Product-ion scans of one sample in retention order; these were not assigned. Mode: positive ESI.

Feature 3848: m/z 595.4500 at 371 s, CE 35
462.143 44
289.016 42
270.279 42
215.046 43
177.112 42
165.884 42
133.086 70
125.873 40
105.070 43
89.060 100

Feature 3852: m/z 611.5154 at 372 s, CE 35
611.515 100
173.464 2

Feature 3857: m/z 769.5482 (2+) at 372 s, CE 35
1344.950 7
1301.935 9
1300.926 8
1257.894 7
1180.729 8
1169.849 6
1093.681 7
1048.640 6
943.566 6
769.559 21
761.534 19
761.036 9
397.245 9
385.370 14
353.218 7
341.342 17
309.191 8
297.315 8
265.165 7
243.152 8
221.138 30
199.126 12
177.112 49
173.468 9
173.458 43
134.089 9
133.086 100
131.070 8

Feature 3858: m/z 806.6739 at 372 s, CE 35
761.616 50
733.622 28
662.548 50
648.533 10
644.538 10
616.541 8
549.463 13
548.479 7
535.448 7
531.453 64
503.459 60
489.443 7
418.369 7
413.278 7
390.375 9
344.255 18
245.186 9
231.170 100
227.175 12
213.160 4
199.180 17
186.149 5
118.086 4

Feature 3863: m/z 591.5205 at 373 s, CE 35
591.520 100
573.509 1
556.489 1
541.661 1
458.385 1
425.455 1
383.149 1
244.265 1
89.060 1

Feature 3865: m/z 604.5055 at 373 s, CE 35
604.505 100
586.493 2
326.110 2
226.169 1
216.215 1
177.127 2
176.912 1
89.060 1

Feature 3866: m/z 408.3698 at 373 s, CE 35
287.782 40
195.123 90
172.879 44
162.162 42
138.863 39
89.060 63
86.988 36
80.948 100
73.957 38
66.976 36

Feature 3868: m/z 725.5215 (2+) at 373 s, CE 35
1257.126 13
949.419 12
832.399 12
826.457 11
718.010 11
615.356 11
471.119 11
391.762 11
341.342 12
278.641 12
245.093 9
239.931 11
177.112 40
173.467 20
173.458 100
159.751 8
134.089 10
133.086 54
126.766 8

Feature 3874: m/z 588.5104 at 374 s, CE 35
588.510 100
570.500 1

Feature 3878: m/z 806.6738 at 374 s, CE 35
763.622 75
762.430 15
740.565 19
735.629 51
694.443 15
664.554 74
663.551 23
650.541 14
618.547 15
609.113 9
551.470 10
550.483 11
533.459 56
532.456 54
531.451 11
505.464 55
504.461 41
503.457 24
487.453 9
375.382 10
345.259 16
344.255 10
233.176 17
232.174 62
231.170 100
227.175 25
199.180 25
87.100 29

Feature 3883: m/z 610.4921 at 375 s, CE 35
610.492 100
565.535 2
547.527 3
311.294 3
254.041 1
133.086 2
83.885 2

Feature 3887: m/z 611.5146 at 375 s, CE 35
611.515 100
173.462 5

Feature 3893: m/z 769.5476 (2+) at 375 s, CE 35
1362.782 6
1327.893 7
1257.906 10
1213.884 7
1212.875 10
1169.857 8
1168.840 10
1124.834 10
1048.649 8
804.980 6
769.551 19
625.285 6
574.426 6
474.989 7
385.368 12
358.244 6
345.312 6
341.341 12
309.192 9
283.175 9
243.151 9
221.139 21
199.126 9
177.112 49
175.097 11
173.460 86
133.086 100
131.070 8

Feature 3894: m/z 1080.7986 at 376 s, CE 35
1064.773 60
817.487 41
405.239 45
302.232 37
202.102 42
187.174 37
181.204 37
177.112 40
157.009 30
147.186 33
133.086 100
113.016 26

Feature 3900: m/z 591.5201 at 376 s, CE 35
591.519 100
573.510 1
173.461 4

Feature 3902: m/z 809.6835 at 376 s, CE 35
764.627 71
736.624 44
704.068 26
665.559 49
651.538 32
650.544 28
552.475 25
534.460 25
533.460 45
506.467 42
505.465 82
504.461 31
489.365 25
345.258 25
233.175 19
232.174 68
231.170 100
164.153 18
147.139 19
126.111 16
116.110 15
93.104 11
92.038 10
87.100 45

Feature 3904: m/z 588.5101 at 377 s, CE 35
588.510 100
570.499 1

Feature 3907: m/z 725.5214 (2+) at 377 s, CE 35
1445.335 8
1170.855 11
1169.853 8
1080.781 9
1037.778 8
1005.620 8
961.596 7
829.519 9
828.511 10
811.490 7
718.012 14
717.509 10
591.368 11
353.218 11
341.342 19
309.192 7
283.175 8
221.640 12
221.138 32
199.125 12
178.115 11
177.112 48
175.096 10
173.466 23
173.457 38
134.089 18
133.086 100
131.070 9

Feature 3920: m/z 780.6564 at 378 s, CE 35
763.624 6
735.603 34
707.606 19
664.554 6
650.539 8
636.532 29
622.516 12
590.529 5
533.461 8
532.456 6
523.448 6
522.465 8
505.438 39
504.462 8
477.443 50
413.278 6
392.354 9
364.360 5
348.363 6
344.255 19
232.174 6
231.170 100
227.175 14
199.181 12
186.149 7
185.165 8
127.123 5
86.096 94

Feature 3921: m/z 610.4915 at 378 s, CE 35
610.492 100
591.321 2
565.535 2
547.529 4
475.191 2
469.047 2
459.703 2
355.071 4
333.215 2
311.294 4
311.273 2
89.060 2
85.028 2
75.881 2

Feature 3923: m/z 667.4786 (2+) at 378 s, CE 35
1301.349 18
1208.102 18
1037.447 17
854.939 16
679.372 16
669.423 17
669.332 17
549.386 18
243.357 17
184.653 13
182.900 15
177.112 34
173.465 100
173.456 74
140.134 14
139.459 13
137.558 12
135.067 11
134.090 13
133.086 67
130.617 11

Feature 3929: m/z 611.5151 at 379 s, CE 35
611.515 100
247.866 1
162.968 1
156.950 1
146.034 1
89.059 1

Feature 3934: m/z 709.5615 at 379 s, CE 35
664.463 96
641.517 9
608.400 52
607.398 8
589.513 16
567.481 13
552.337 38
551.333 12
525.471 100
524.740 8
501.471 39
496.274 82
495.270 33
440.211 31
439.208 21
383.144 28
327.080 14
228.205 9
227.201 10
162.957 10
161.061 50
137.061 19
133.086 17
122.867 8
108.926 7
89.060 24
86.010 8

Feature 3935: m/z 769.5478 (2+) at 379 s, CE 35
1256.910 10
1108.557 9
1048.642 8
1021.743 8
769.547 34
685.623 7
613.731 10
420.531 9
394.871 7
385.369 10
355.792 9
342.346 9
341.343 15
309.191 14
308.831 8
267.181 10
265.166 14
243.152 10
221.138 33
199.126 12
177.112 39
173.464 100
173.454 35
155.099 10
134.089 6
133.086 97
131.070 9

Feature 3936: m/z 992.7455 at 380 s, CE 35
847.079 23
599.573 23
472.121 21
438.996 21
420.314 20
404.143 24
353.659 20
316.953 21
294.019 22
263.717 20
221.832 19
215.017 18
195.239 19
177.112 24
153.940 17
133.086 100

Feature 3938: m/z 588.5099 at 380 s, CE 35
588.510 100
570.499 2

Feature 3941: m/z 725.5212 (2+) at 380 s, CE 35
641.514 10
623.504 5
591.477 5
567.477 14
526.470 15
525.467 100
519.477 6
502.470 6
501.467 40
173.459 13
161.060 25
155.070 7
137.060 11
133.086 9

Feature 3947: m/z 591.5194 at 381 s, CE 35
591.519 100
573.510 2
529.064 1
464.359 1
417.245 1
415.003 1
384.756 1
361.807 1
166.125 1
127.865 1
101.853 1

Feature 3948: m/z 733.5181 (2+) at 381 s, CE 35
764.823 22
735.613 76
562.514 19
550.338 20
505.438 33
477.442 47
432.199 19
336.067 18
327.221 19
258.078 18
231.170 52
227.808 20
196.104 18
185.842 17
178.543 16
177.112 35
173.464 100
173.455 41
147.398 16
147.379 23
147.370 26
147.361 59
147.350 37
147.341 21
138.818 16
134.895 16
134.090 28
133.086 92

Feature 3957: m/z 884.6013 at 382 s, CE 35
884.606 100
848.576 5
794.822 5
781.671 5
728.583 6
580.666 5
553.835 5
521.379 5
433.024 4
277.081 5
227.200 11
181.016 5
144.981 3
122.084 3
118.861 4
110.959 3
110.061 3

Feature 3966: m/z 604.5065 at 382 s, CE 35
604.507 100
586.497 1
544.475 1
437.353 1
383.062 1
357.130 1
228.184 1
123.029 1

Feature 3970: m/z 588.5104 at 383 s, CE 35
588.510 100
570.500 2

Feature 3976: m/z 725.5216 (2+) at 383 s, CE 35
667.487 12
666.483 77
641.512 6
623.505 6
567.477 11
543.494 15
542.491 100
525.467 49
502.499 5
501.467 19
341.341 5
221.139 5
199.125 5
177.112 11
173.463 26
161.060 12
146.982 12
133.086 26

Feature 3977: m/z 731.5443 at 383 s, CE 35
731.544 100
173.461 2

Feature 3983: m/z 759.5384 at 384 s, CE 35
759.537 100
725.558 3
666.487 4
529.967 2
470.095 2
283.702 2
117.129 1
103.032 1
95.926 1

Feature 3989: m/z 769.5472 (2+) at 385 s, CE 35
1454.752 12
1168.859 14
1004.620 14
806.464 11
769.549 20
761.536 14
584.943 9
454.288 10
385.372 10
342.346 10
341.342 16
221.138 24
212.384 9
200.797 10
199.126 12
180.364 8
177.112 45
173.464 100
173.454 31
170.887 7
160.692 8
150.489 7
133.113 6
133.086 74
131.071 7
130.364 7

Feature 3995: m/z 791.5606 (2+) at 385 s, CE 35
793.565 7
747.510 5
725.557 100
666.483 58
604.538 16
542.491 59
173.466 8
173.457 15
146.981 5

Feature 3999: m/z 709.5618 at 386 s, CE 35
664.463 37
641.520 9
623.508 7
608.400 27
591.480 6
568.505 6
567.483 13
552.337 16
551.331 9
543.480 5
525.471 100
501.471 29
496.274 32
495.270 17
440.210 12
439.206 7
384.147 8
383.145 8
328.084 4
327.080 7
309.280 7
227.203 5
161.061 56
155.071 7
137.061 17
133.087 4
89.060 10
87.044 5

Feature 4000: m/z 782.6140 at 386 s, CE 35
529.462 100
494.194 17
396.126 16
346.307 16
184.073 82
98.104 7
97.865 8
86.096 9

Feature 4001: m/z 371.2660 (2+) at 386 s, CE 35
662.981 9
639.418 8
540.447 11
508.153 8
371.266 100
362.762 27
362.260 30
337.187 8
309.067 11
268.262 10
264.269 29
240.031 14
216.979 7
201.378 9
198.968 30
198.046 9
187.987 7
180.958 15
180.745 7
173.460 60
170.442 8
147.065 10
133.218 6
133.085 8
129.055 21
119.481 6
111.044 14
101.059 12

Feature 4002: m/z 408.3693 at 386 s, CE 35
243.757 24
242.220 26
238.745 23
234.771 23
225.144 22
196.126 44
195.123 55
175.960 22
147.849 27
89.060 100
80.948 31
66.091 26

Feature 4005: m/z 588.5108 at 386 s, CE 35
588.510 100
570.500 2

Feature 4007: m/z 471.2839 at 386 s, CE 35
471.283 100
301.079 2
288.072 9
133.085 1
89.060 1

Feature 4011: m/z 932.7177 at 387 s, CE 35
874.570 100
584.875 79
361.836 94
351.138 85
321.794 79
294.012 70
277.138 72
242.030 68
221.113 72
214.951 66
201.109 65
178.995 68
171.002 59
153.060 67
142.980 65
133.086 100
126.997 48
114.907 56

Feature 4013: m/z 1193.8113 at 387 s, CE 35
1193.806 16
1161.674 7
1033.196 9
725.553 7
619.739 6
557.563 6
551.506 6
542.453 8
260.172 29
259.169 100
229.980 6
203.107 18
139.965 4
120.081 5
117.926 5

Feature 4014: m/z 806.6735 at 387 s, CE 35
761.617 41
733.621 24
662.547 30
648.532 29
644.538 6
630.523 7
616.541 7
549.464 16
548.478 8
531.453 60
503.458 57
418.369 6
413.277 10
390.375 5
374.378 5
344.255 17
231.170 100
227.175 8
213.160 10
199.181 8
186.149 6
185.165 12
155.118 4
132.102 4

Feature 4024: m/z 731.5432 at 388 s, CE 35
731.544 100
624.505 1
441.276 1
226.925 1
184.074 4
133.086 2
89.060 2
82.030 1

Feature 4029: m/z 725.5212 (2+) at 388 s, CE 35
727.564 19
668.491 12
667.487 89
666.484 8
641.512 5
567.477 6
544.499 7
543.494 100
542.491 19
526.470 7
525.467 45
503.503 6
501.467 15
487.452 7
177.112 8
173.468 6
173.458 28
161.059 13
146.981 14
137.059 5
133.086 20

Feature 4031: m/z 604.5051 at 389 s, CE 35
604.505 100
564.200 1
540.552 3
347.749 1
329.349 1
323.262 1
285.009 1
276.139 1
250.180 1
226.917 1
177.127 1
164.824 1
102.108 1
100.108 1
89.059 2

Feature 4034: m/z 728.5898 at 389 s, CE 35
184.075 100
133.087 5
125.001 9
89.060 8
86.097 8

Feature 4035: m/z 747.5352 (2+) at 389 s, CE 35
1233.754 8
897.260 9
566.071 7
500.234 7
331.622 8
268.004 7
260.561 7
241.737 6
225.221 6
221.773 6
221.138 7
201.466 6
200.976 6
189.183 5
177.112 30
173.461 100
161.117 7
145.238 5
133.086 52

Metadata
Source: Homo sapiens
Acquired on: Obitrap ID-X Tribrid
Decomposition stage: Skeletonised
Time: 834 days post-mortem
Clinical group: deceased body donor
Method: reversed-phase C18, positive ESI, lipidomics
Material: tibial bone
Study: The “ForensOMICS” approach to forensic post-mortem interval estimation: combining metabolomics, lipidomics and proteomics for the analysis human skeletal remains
